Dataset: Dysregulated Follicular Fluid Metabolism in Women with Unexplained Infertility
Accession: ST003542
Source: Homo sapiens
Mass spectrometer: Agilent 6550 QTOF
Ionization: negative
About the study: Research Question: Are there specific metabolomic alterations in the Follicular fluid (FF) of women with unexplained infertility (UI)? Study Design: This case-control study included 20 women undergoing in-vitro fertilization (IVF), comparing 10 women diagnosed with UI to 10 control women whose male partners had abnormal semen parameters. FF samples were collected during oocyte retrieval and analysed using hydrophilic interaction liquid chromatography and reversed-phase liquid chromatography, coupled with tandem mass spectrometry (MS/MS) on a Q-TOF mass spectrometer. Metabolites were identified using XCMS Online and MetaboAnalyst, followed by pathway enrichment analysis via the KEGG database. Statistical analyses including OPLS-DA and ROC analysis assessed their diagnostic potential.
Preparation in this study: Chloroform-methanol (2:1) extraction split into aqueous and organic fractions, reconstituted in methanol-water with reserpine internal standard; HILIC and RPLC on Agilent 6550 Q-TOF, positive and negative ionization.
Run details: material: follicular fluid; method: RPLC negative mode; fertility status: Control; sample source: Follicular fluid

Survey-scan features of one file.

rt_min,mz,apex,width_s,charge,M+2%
12.09,244.9830,2.3e3,12,-,-
12.09,196.9996,1.8e3,21,-,-
12.09,212.9982,1.6e3,20,-,-
12.09,985.0195,1.4e3,46,-,-
12.09,223.0177,1.0e3,8,-,-
12.13,965.5568,2.1e3,65,1,82
12.18,223.8452,2.1e3,45,-,-
12.19,221.8486,2.0e3,68,-,-
12.19,321.2063,9.9e2,11,-,-
12.26,251.0092,1.6e3,17,-,-
12.26,508.3349,1.3e3,22,-,-
12.30,504.3044,1.6e3,29,-,-
12.30,231.8758,1.4e3,41,-,-
12.36,506.8831,2.3e3,130,-,-
12.36,576.8031,2.3e3,199,-,-
12.36,256.9917,2.2e3,40,-,-
12.36,510.8784,2.1e3,115,-,-
12.36,963.5505,1.6e3,44,-,-
12.36,957.0158,1.6e3,42,-,-
12.36,110.9740,1.3e3,17,-,-
12.36,267.1441,1.3e3,13,-,-
12.37,557.0068,2.5e3,15,-,-
12.37,187.8689,1.9e3,44,-,-
12.37,927.0151,1.5e3,46,-,-
12.39,629.5524,1.8e3,254,-,-
12.39,556.3047,1.5e3,141,-,-
12.42,578.8002,2.2e3,131,-,-
12.42,789.0035,2.1e3,19,-,-
12.42,481.3039,1.7e3,22,-,-
12.42,580.7973,1.6e3,45,-,-
12.46,229.8788,2.4e3,53,-,-
12.46,574.8050,1.7e3,65,-,-
12.46,162.0174,1.6e3,138,-,-
12.46,228.8817,1.4e3,22,-,-
12.46,194.0802,1.2e3,35,-,-
12.49,194.9895,2.2e3,24,-,-
12.49,546.8355,2.0e3,140,-,-
12.49,251.0889,1.6e3,48,-,-
12.54,795.5301,2.4e3,111,1,-
12.54,878.5086,1.5e3,42,-,-
12.55,326.0225,2.1e3,107,-,-
12.55,853.0098,2.0e3,27,-,-
12.57,927.0212,2.0e3,261,-,-
12.57,628.5550,1.8e3,251,-,-
12.57,852.4869,1.7e3,68,-,-
12.57,819.6080,1.7e3,47,-,-
12.57,167.0168,1.3e3,38,-,-
12.59,223.0186,2.3e3,181,-,-
12.59,850.4873,2.0e3,73,-,-
12.59,147.0041,1.3e3,22,-,-
12.63,737.5283,2.4e3,83,1,-
12.63,188.9965,2.2e3,299,-,-
12.63,169.0072,1.7e3,65,-,-
12.63,846.5646,1.7e3,117,-,-
12.63,823.6224,1.3e3,24,-,-
12.68,831.0130,2.4e3,187,-,-
12.68,132.9891,2.3e3,281,-,-
12.68,823.5651,1.5e3,34,-,-
12.68,213.0121,1.5e3,19,-,-
12.73,206.9956,2.5e3,27,-,-
12.73,945.0171,2.1e3,317,-,-
12.73,995.0198,1.8e3,301,-,-
12.73,191.0139,1.7e3,126,-,-
12.77,841.0171,2.5e3,286,-,-
12.79,215.0285,1.7e3,80,-,-
12.82,871.0170,2.4e3,313,-,-
12.82,951.0183,2.2e3,95,-,-
12.82,369.1687,1.6e3,49,-,-
12.86,875.0165,2.2e3,131,-,-
12.95,379.0778,2.2e3,203,-,-
12.95,323.1023,1.4e3,19,-,-
13.17,183.0042,1.7e3,16,-,-
13.21,941.0204,2.1e3,313,-,-
13.26,915.0197,2.2e3,313,-,-
13.29,381.2288,1.3e3,45,-,-
13.33,929.0219,2.1e3,309,-,-
13.33,965.0213,2.0e3,298,-,-
13.33,373.0773,1.6e3,83,-,-
13.39,861.0175,2.5e3,317,-,-
13.39,879.0190,2.3e3,314,-,-
13.39,873.0182,2.2e3,274,-,-
13.43,931.0204,2.0e3,311,-,-
13.47,176.9957,2.3e3,304,-,-
13.47,989.0189,2.1e3,256,-,-
13.48,104.9943,1.4e3,106,-,-
13.50,905.0186,2.2e3,321,-,-
13.50,204.8226,1.4e3,47,-,-
13.56,837.0131,2.5e3,315,-,-
13.61,959.0209,2.1e3,304,-,-
13.64,897.0190,2.3e3,321,-,-
13.64,937.0206,2.2e3,311,-,-
13.64,971.0228,1.9e3,305,-,-
13.64,977.0222,1.8e3,206,-,-
13.64,418.0695,1.3e3,112,-,-
13.64,185.8727,1.1e3,28,-,-
13.68,821.0166,2.5e3,274,-,-
13.68,206.9951,2.5e3,17,-,-
13.68,891.0183,2.2e3,309,-,-
13.68,979.0223,2.0e3,304,-,-
13.68,210.8395,1.9e3,236,-,-
13.68,993.0238,1.8e3,260,-,-
13.68,251.0892,1.5e3,48,-,-
13.68,267.1443,1.5e3,81,-,-
13.68,157.9061,1.1e3,27,-,-
13.69,817.0163,2.5e3,320,-,-
13.69,865.0184,2.3e3,104,-,-
13.75,843.0163,2.5e3,299,-,-
13.75,849.0150,2.4e3,318,-,-
13.75,901.0223,2.0e3,13,-,-
13.75,147.0028,1.3e3,15,-,-
13.79,209.0006,2.3e3,187,-,-
13.79,369.1237,1.5e3,64,-,-
13.79,165.0152,1.4e3,72,-,-
13.84,981.0228,1.9e3,219,-,-
13.84,369.1696,1.1e3,12,-,-
13.85,939.0185,2.2e3,284,-,-
13.85,953.0210,2.1e3,309,-,-
13.85,185.0008,1.7e3,196,-,-
13.87,973.0224,2.0e3,313,-,-
13.87,985.0234,2.0e3,266,-,-
13.87,510.8810,1.5e3,155,-,-
13.89,909.0189,2.3e3,311,-,-
13.89,933.0195,2.2e3,260,-,-
13.95,963.0219,1.9e3,313,-,-
14.01,859.0175,2.4e3,305,-,-
14.01,855.0160,2.4e3,305,-,-
14.01,923.0207,2.2e3,317,-,-
14.01,903.0194,2.2e3,318,-,-
14.01,326.7545,1.3e3,125,-,-
14.01,381.2284,1.2e3,20,-,-
14.04,929.0145,1.8e3,22,-,-
14.04,173.0001,1.4e3,109,-,-
14.06,913.0203,2.1e3,280,-,-
14.06,951.0219,2.0e3,216,-,-
14.06,328.7536,1.0e3,19,-,-
14.07,925.0214,2.2e3,186,-,-
14.07,174.9973,2.1e3,261,-,-
14.07,983.0222,1.9e3,307,-,-
14.07,997.0224,1.9e3,302,-,-
14.18,397.1538,1.1e3,101,-,-
14.22,173.0008,1.5e3,132,-,-
14.22,819.5418,1.3e3,20,-,-
14.24,955.0214,2.0e3,309,-,-
14.24,796.5394,1.2e3,15,-,-
14.27,144.9901,1.8e3,205,-,-
14.27,145.0058,1.1e3,22,-,-
14.32,867.0175,2.5e3,302,-,-
14.32,853.0177,2.4e3,261,-,-
14.32,895.0157,2.3e3,309,-,-
14.37,851.0154,2.5e3,310,-,-
14.37,947.0213,2.4e3,302,-,-
14.37,183.0038,1.8e3,44,-,-
14.41,887.0185,2.2e3,280,-,-
14.41,885.0195,2.2e3,269,-,-
14.41,899.0203,2.2e3,304,-,-
14.41,921.0199,2.2e3,313,-,-
14.41,957.0224,2.1e3,272,-,-
14.41,975.0221,1.9e3,309,-,-
14.41,267.1459,1.5e3,51,-,-
14.42,845.0125,2.5e3,281,-,-
14.42,911.0193,2.3e3,290,-,-
14.42,943.0208,2.3e3,297,-,-
14.42,961.0228,2.1e3,273,-,-
14.42,165.0153,1.4e3,111,-,-
14.46,805.0137,2.5e3,301,-,-
14.46,373.0784,1.8e3,142,-,-
14.46,326.0211,1.5e3,79,-,-
14.46,133.8857,1.4e3,21,-,-
14.46,369.1242,1.3e3,96,-,-
14.51,865.0167,2.3e3,175,-,-
14.51,917.0206,2.1e3,305,-,-
14.56,875.0180,2.5e3,183,-,-
14.56,869.0161,2.4e3,320,-,-
14.56,889.0165,2.4e3,254,-,-
14.56,169.0075,1.8e3,229,-,-
14.56,272.7922,1.2e3,68,-,-
14.56,251.0893,1.1e3,22,-,-
14.59,907.0190,2.3e3,291,-,-
14.59,191.0132,1.5e3,54,-,-
14.59,381.2284,1.2e3,52,-,-
14.59,318.7391,1.1e3,18,-,-
14.59,202.8261,1.1e3,20,-,-
14.61,204.8226,1.4e3,182,-,-
14.71,999.0248,1.8e3,199,-,-
14.71,156.8648,1.3e3,33,-,-
14.71,229.8799,1.2e3,22,-,-
14.77,883.0183,2.4e3,286,-,-
14.77,877.0180,2.4e3,317,-,-
14.77,893.0186,2.3e3,314,-,-
14.77,991.0238,2.0e3,305,-,-
14.80,546.8369,1.4e3,63,-,-
14.80,737.5301,1.2e3,22,-,-
14.92,669.4537,1.1e3,30,-,-
14.96,266.7950,2.3e3,18,-,-
15.06,184.9833,2.0e3,199,-,-
15.06,847.6184,9.0e2,19,-,-
15.12,207.0033,1.9e3,47,-,-
15.17,949.0210,2.1e3,265,-,-
15.17,320.7390,2.1e3,231,-,-
15.21,238.9933,2.4e3,153,-,-
